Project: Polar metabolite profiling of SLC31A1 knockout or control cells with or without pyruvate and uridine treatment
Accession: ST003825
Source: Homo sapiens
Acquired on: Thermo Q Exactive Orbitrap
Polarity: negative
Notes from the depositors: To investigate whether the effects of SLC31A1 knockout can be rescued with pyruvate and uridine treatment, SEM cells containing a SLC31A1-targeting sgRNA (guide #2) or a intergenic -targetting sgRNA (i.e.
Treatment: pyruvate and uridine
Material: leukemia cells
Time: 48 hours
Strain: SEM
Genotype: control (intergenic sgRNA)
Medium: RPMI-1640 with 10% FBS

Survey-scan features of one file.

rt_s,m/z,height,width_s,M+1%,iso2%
1073,182.005,1.4e5,7,-,-
1073,254.930,1.1e5,7,-,-
1073,335.058,1.1e5,9,-,-
1074,620.816,2.6e5,15,-,-
1074,334.855,2.0e5,13,-,-
1074,454.352,2.0e5,15,-,-
1074,228.956,1.7e5,29,-,-
1074,555.826,1.1e5,20,-,-
1075,758.759,1.4e6,20,30,-
1075,312.914,1.2e6,24,-,-
1075,526.828,9.2e5,16,14,-
1075,484.850,6.6e5,25,-,-
1075,772.250,5.8e5,18,22,-
1075,873.384,4.9e5,20,-,-
1075,91.639,4.0e5,15,-,-
1075,237.932,3.8e5,26,-,-
1075,845.230,3.5e5,20,-,-
1075,79.865,2.8e5,6,-,-
1075,754.423,2.7e5,15,-,-
1075,683.778,2.1e5,9,-,-
1075,91.638,1.6e5,28,-,-
1075,335.398,1.6e5,10,-,-
1075,146.987,1.5e5,7,-,-
1075,284.958,1.3e5,12,-,-
1075,100.219,1.2e5,23,-,-
1075,72.535,1.1e5,12,-,-
1075,83.726,1.0e5,18,-,-
1076,453.850,1.5e6,18,-,-
1076,571.822,2.3e5,18,-,-
1076,667.284,1.0e5,9,-,-
1076,908.712,1.4e6,22,-,-
1076,482.871,1.4e6,22,-,-
1076,877.713,1.2e6,19,-,-
1076,897.709,1.2e6,20,-,-
1076,277.925,1.1e6,26,-,-
1076,164.978,1.1e6,35,-,-
1076,802.742,1.1e6,22,-,-
1076,82.975,9.7e5,32,-,-
1076,402.872,9.5e5,25,-,-
1076,480.853,8.5e5,25,-,-
1076,190.955,8.4e5,32,-,-
1076,754.088,8.1e5,22,-,-
1076,442.865,7.3e5,25,-,-
1076,683.444,7.0e5,19,-,-
1076,613.301,6.9e5,16,-,-
1076,696.775,6.1e5,8,-,-
1076,983.678,5.9e5,22,-,-
1076,825.231,4.8e5,19,-,-
1076,588.836,4.1e5,20,-,-
1076,789.743,4.1e5,12,-,-
1076,931.195,4.0e5,10,-,-
1076,124.972,3.8e5,29,-,-
1076,243.979,3.5e5,26,-,-
1076,673.799,3.5e5,18,-,-
1076,167.961,3.3e5,34,-,-
1076,567.831,3.3e5,13,-,-
1076,792.746,3.1e5,12,-,-
1076,812.748,3.0e5,9,-,-
1076,248.895,2.1e5,19,-,-
1076,369.386,2.1e5,4,-,-
1076,645.293,1.8e5,16,-,-
1076,400.654,1.4e5,20,-,-
1076,401.088,1.3e5,7,-,-
1076,498.819,1.2e5,23,-,-
1076,85.029,8.2e4,6,-,-
1076,434.858,7.6e4,6,-,-
1077,522.863,6.0e5,23,-,-
1077,587.852,8.5e4,26,-,-
1078,399.884,1.5e6,22,17,-
1078,230.936,1.2e6,28,-,-
1078,789.408,9.4e5,20,-,-
1078,171.960,8.1e5,29,-,-
1078,864.724,8.0e5,23,-,-
1078,296.907,7.1e5,26,-,-
1078,970.689,5.4e5,19,-,-
1078,408.884,4.1e5,8,-,-
1078,505.848,3.9e5,20,-,-
1078,760.759,2.8e5,13,-,-
1078,779.764,2.3e5,16,-,-
1078,951.194,1.8e5,6,-,-
1078,720.769,1.7e5,13,-,-
1078,732.429,1.6e5,6,-,-
1078,98.025,1.5e5,18,-,-
1078,387.879,1.3e5,23,-,-
1078,574.821,1.3e5,19,-,-
1078,600.818,1.2e5,16,-,-
1078,266.929,1.2e5,28,-,-
1078,417.862,1.0e5,12,-,-
1078,561.321,9.2e4,9,-,-
1078,242.946,8.9e4,19,-,-
1078,350.929,8.1e4,9,-,-
1079,666.282,7.7e5,19,-,-
1079,633.297,6.6e5,16,54,-
1079,228.908,1.7e5,28,-,-
1079,184.968,1.4e6,37,-,-
1079,272.922,1.1e6,22,-,-
1079,147.963,5.1e5,35,-,-
1079,825.064,3.2e5,15,-,-
1079,91.639,3.1e5,10,-,-
1079,400.847,3.0e5,19,-,-
1079,188.930,2.3e5,16,-,-
1079,449.861,2.2e5,22,-,-
1079,878.716,2.1e5,18,-,-
1079,909.714,1.6e5,10,-,-
1079,478.857,1.6e5,9,-,-
1079,315.902,1.3e5,9,-,-
1079,140.934,9.4e4,7,-,-
1079,527.331,8.4e4,9,-,-
1079,111.020,7.7e4,6,-,-
1081,162.953,4.2e5,10,-,-
1081,489.853,2.1e5,21,-,-
1081,188.956,1.6e5,13,-,-
1081,285.990,1.1e5,6,-,-
1081,540.820,1.0e5,12,-,-
1081,222.927,1.0e5,7,-,-
1082,586.819,7.4e4,7,-,-
1082,305.920,8.7e4,6,-,-
1082,838.732,8.4e4,6,-,-
1083,646.791,7.4e4,7,-,-
1083,412.886,7.3e4,9,-,-
1084,865.731,1.3e5,7,-,-
1084,354.861,9.3e4,4,-,-
1084,176.976,8.7e4,7,-,-
1084,236.998,7.9e4,7,-,-
1084,418.904,7.6e4,4,-,-
1085,306.922,1.5e5,28,-,-
1085,102.990,1.0e5,7,-,-
1085,228.014,7.3e4,6,-,-
1085,262.919,7.3e4,6,-,-
1085,611.815,7.0e4,6,-,-
1085,601.805,6.9e4,6,-,-
1086,122.963,1.7e5,6,-,-
1086,205.974,1.1e5,15,-,-
1086,123.004,9.2e4,12,-,-
1088,567.802,2.4e5,10,-,-
1088,162.970,1.5e5,16,-,-
1088,116.962,9.4e4,7,-,-
1089,852.716,1.4e5,10,-,-
1089,178.992,7.5e4,9,-,-
1089,694.765,7.5e4,9,-,-
1091,688.768,7.8e4,6,-,-
1091,673.769,4.1e5,9,-,-
1091,620.786,3.3e5,10,32,-
1091,640.782,3.3e5,12,-,-
1091,799.731,2.6e5,10,-,-
1091,275.013,1.6e5,4,-,-
1091,587.798,1.6e5,7,-,-
1091,832.715,1.5e5,9,-,-
1091,409.357,1.2e5,9,-,-
1091,621.288,1.1e5,4,98,-
1091,500.824,8.0e4,16,-,-
1091,364.991,8.0e4,7,-,-
1091,84.991,7.8e4,7,-,-
1091,958.680,7.6e4,6,-,-
1091,154.947,7.0e4,15,-,-
1092,534.815,9.1e4,7,-,-
1092,408.855,1.2e6,11,15,-
1092,375.869,9.3e5,11,14,-
1092,840.706,6.8e5,9,-,-
1092,734.738,4.4e5,9,-,-
1092,946.671,3.7e5,10,-,-
1092,693.766,2.9e5,10,-,-
1092,726.751,2.4e5,12,-,-
1092,746.747,2.3e5,10,37,-
1092,779.735,1.8e5,9,-,-
1092,461.837,1.8e5,9,-,-
1092,885.699,1.4e5,6,-,-
1092,774.732,1.1e5,10,-,-
1092,694.268,7.5e4,7,-,-
1094,522.806,1.2e6,11,9,9
1094,355.873,1.1e6,12,9,-
1094,628.773,9.3e5,9,9,10
1094,562.800,7.1e5,12,10,10
1094,668.765,2.5e5,9,9,-
1094,469.824,1.0e5,9,-,-
1094,575.788,9.0e4,9,-,-
1094,418.840,2.5e5,12,-,-
1094,681.757,1.9e5,7,-,-
1094,754.737,1.9e5,6,-,-
1094,701.752,1.6e5,10,-,-
1094,342.883,1.5e5,24,-,-
1094,432.873,1.4e5,9,-,-
1094,356.375,1.3e5,10,-,-
1094,101.989,8.6e4,19,-,-
1094,293.899,8.1e4,15,-,-
1094,595.786,8.0e4,9,54,-
1094,376.372,7.6e4,12,-,-
1094,880.698,7.6e4,6,-,-
1094,96.009,7.5e4,6,-,-
1095,648.770,1.5e5,8,31,-
1095,498.845,1.1e5,10,-,-
1095,309.894,1.8e5,15,-,-
1095,787.722,1.6e5,7,-,-
1095,684.742,1.5e5,10,-,-
1095,962.645,1.4e5,10,-,-
1095,415.859,1.2e5,12,-,-
1095,636.760,1.2e5,9,37,-
1095,795.708,8.8e4,6,-,-
1095,257.981,7.6e4,3,-,-
1095,362.993,7.1e4,3,-,-
1097,689.744,1.4e5,6,27,-
1097,644.747,4.4e5,10,15,15
1097,578.774,3.5e5,13,6,17
1097,856.680,2.8e5,9,-,-
1097,383.856,2.7e5,9,-,-
1097,750.715,2.6e5,10,-,-
1097,417.844,1.8e5,13,-,-
1097,288.896,1.8e5,13,-,-
1097,697.731,1.5e5,8,-,-
1097,742.724,1.4e5,7,-,-
1097,656.756,1.3e5,7,26,-
1097,978.619,1.3e5,9,-,-
1097,325.925,1.0e5,15,-,-
1097,457.838,1.0e5,10,-,-
1097,603.772,9.1e4,10,43,-
1097,803.695,8.9e4,6,-,-
1097,664.743,7.5e4,8,55,-
1098,363.860,3.5e5,13,25,-
1098,286.916,3.0e5,17,-,-
1098,326.909,2.3e5,15,-,-
1098,392.881,1.8e5,14,-,-
1098,302.891,1.5e5,25,-,-
1098,472.808,8.1e5,15,7,16
1098,538.780,6.1e5,14,8,15
1098,284.898,5.0e5,15,-,-
1098,285.932,2.4e5,20,-,-
1098,269.901,2.4e5,15,-,-
1098,371.847,2.1e5,10,20,-
1098,205.917,2.0e5,26,-,-
1098,872.654,1.8e5,12,-,-
1098,583.776,1.3e5,9,30,-
1098,591.763,1.0e5,8,36,-
1098,477.811,1.0e5,10,-,-
1098,379.834,9.1e4,23,-,-
1098,272.901,8.7e4,15,-,-
1098,619.748,7.9e4,14,-,-
1100,424.829,2.8e5,12,-,-
1100,672.730,1.0e5,8,35,-
1100,611.762,9.6e4,9,45,-
1100,758.700,7.5e4,9,-,-
1101,660.721,2.3e5,28,-,-
1101,206.911,6.5e5,23,-,-
1101,220.945,3.0e5,17,-,-
1101,180.952,1.9e5,26,-,-
1101,206.917,1.4e5,20,-,-
1101,219.961,1.0e5,26,-,-
1101,516.798,9.9e4,11,-,-
1101,652.734,9.4e4,11,37,-
1101,733.700,9.4e4,9,-,-
1101,627.735,9.3e4,11,-,-
1101,203.929,9.3e4,26,-,-
1101,425.829,8.9e4,9,-,-
1101,261.883,8.3e4,20,-,-
1101,300.873,7.7e4,20,-,-
1101,994.591,6.9e4,35,-,-
1103,554.756,3.5e5,19,-,-
1103,594.748,1.9e5,23,-,-
1103,391.842,1.2e5,17,-,-
1103,285.875,1.0e5,17,-,-
1103,485.798,8.9e4,15,-,-
1103,488.782,4.3e5,22,-,-
1103,184.930,1.8e5,29,-,-
1103,384.816,1.7e5,18,-,-
1103,766.688,1.6e5,15,-,-
1103,325.868,1.0e5,17,-,-
1103,74.968,9.3e4,24,-,-
1103,301.906,8.6e4,12,-,-
1103,532.772,7.8e4,20,-,-
1103,700.714,7.1e4,14,-,-
1104,490.780,9.6e4,22,-,-
1104,161.958,4.4e5,26,-,-
1104,118.958,2.5e5,29,-,-
1104,610.724,1.1e5,20,-,-
1104,599.750,8.4e4,11,-,-
1104,196.906,8.3e4,15,-,-
1104,556.754,8.3e4,18,-,-
1104,501.772,6.9e4,21,-,-
1106,382.818,8.4e5,18,-,-
1106,194.908,5.1e5,20,-,-
1106,262.878,4.6e5,22,-,-
1106,504.756,2.1e5,17,-,-
1106,440.803,1.6e5,21,45,-
1106,782.662,1.6e5,23,-,-
1106,141.974,1.3e5,24,-,-
1106,112.988,9.4e4,91,-,-
1106,904.600,9.4e4,21,-,-
1106,200.904,9.0e4,17,-,-
1106,320.844,8.1e4,17,-,-
1106,661.721,7.0e4,15,-,-
1107,448.790,7.5e5,21,8,25
1107,464.764,2.9e5,17,-,-
1107,570.729,1.7e5,20,-,-
1107,692.670,8.6e4,15,26,44
1107,139.976,1.4e6,29,-,-
1107,160.949,1.2e6,26,-,-
1107,342.826,9.4e5,18,-,-
1107,276.854,8.3e5,17,-,-
1107,198.905,5.6e5,20,-,-
1107,154.916,3.7e5,21,-,-
1107,344.824,2.3e5,16,-,-
1107,398.792,2.3e5,15,-,-
1107,119.002,1.9e5,27,-,-
1107,278.852,1.7e5,17,-,-
1107,676.697,1.7e5,21,35,-
1107,200.942,1.4e5,26,-,-
1107,304.870,1.4e5,15,-,-
1107,466.762,8.2e4,17,-,-
1107,493.785,8.2e4,26,-,-
1107,586.703,8.0e4,17,-,-
1107,607.737,7.7e4,24,40,-
1107,183.935,7.5e4,24,-,-
1107,177.931,7.2e4,14,-,-
1109,358.800,2.0e5,14,3,-
1109,72.970,1.2e6,27,-,-
1109,236.861,7.3e5,16,3,23
1109,97.984,1.2e5,26,-,-
1109,798.635,8.3e4,21,-,-
1109,292.828,7.5e4,15,-,-
1110,400.791,6.9e4,14,-,-
1112,162.948,9.2e4,21,-,-
1112,360.798,7.2e4,15,-,-
1113,668.708,7.6e4,22,-,-
1120,888.627,9.8e4,32,-,-
1126,705.717,6.9e4,20,-,-
1127,362.993,9.0e4,5,-,-
1127,275.013,8.4e4,3,-,-
1127,697.730,7.0e4,9,-,-
1129,122.025,1.4e5,107,-,-
1130,750.714,1.1e5,31,-,-
1133,636.760,7.1e4,28,-,-
1133,856.680,1.1e5,30,-,-
1133,689.744,7.1e4,23,-,-
1135,347.886,1.2e5,24,-,-
1135,962.646,7.1e4,31,-,-
1137,275.013,1.0e5,4,-,-
1137,840.707,9.9e4,25,-,-
1138,362.993,8.3e4,4,-,-
1138,400.868,4.9e5,32,8,-
1138,408.855,1.8e5,30,-,-
1138,628.774,1.7e5,30,-,-
1138,506.832,1.4e5,28,-,-
1138,612.801,9.6e4,21,-,-
1139,355.873,1.6e5,30,-,-
1139,375.869,1.5e5,30,-,-
1140,546.825,7.1e4,28,-,-
1141,367.883,1.2e5,21,-,-
1141,734.738,9.9e4,25,-,-
1141,383.857,8.8e4,36,-,-
1142,440.861,2.1e5,31,-,-
1149,362.993,7.9e4,5,-,-
1155,94.993,4.4e5,56,-,-
1166,94.993,4.4e5,8,-,-
1166,122.968,3.6e5,19,-,-
1168,275.013,1.4e5,3,-,-
1168,362.994,8.4e4,3,-,-
1168,364.991,8.0e4,3,-,-
1179,275.013,7.5e4,4,-,-
1179,112.988,7.5e4,8,-,-
1187,112.988,7.9e4,6,-,-
1188,94.993,5.2e5,27,-,-
1188,110.025,2.7e5,16,-,-
1191,112.988,7.7e4,6,-,-
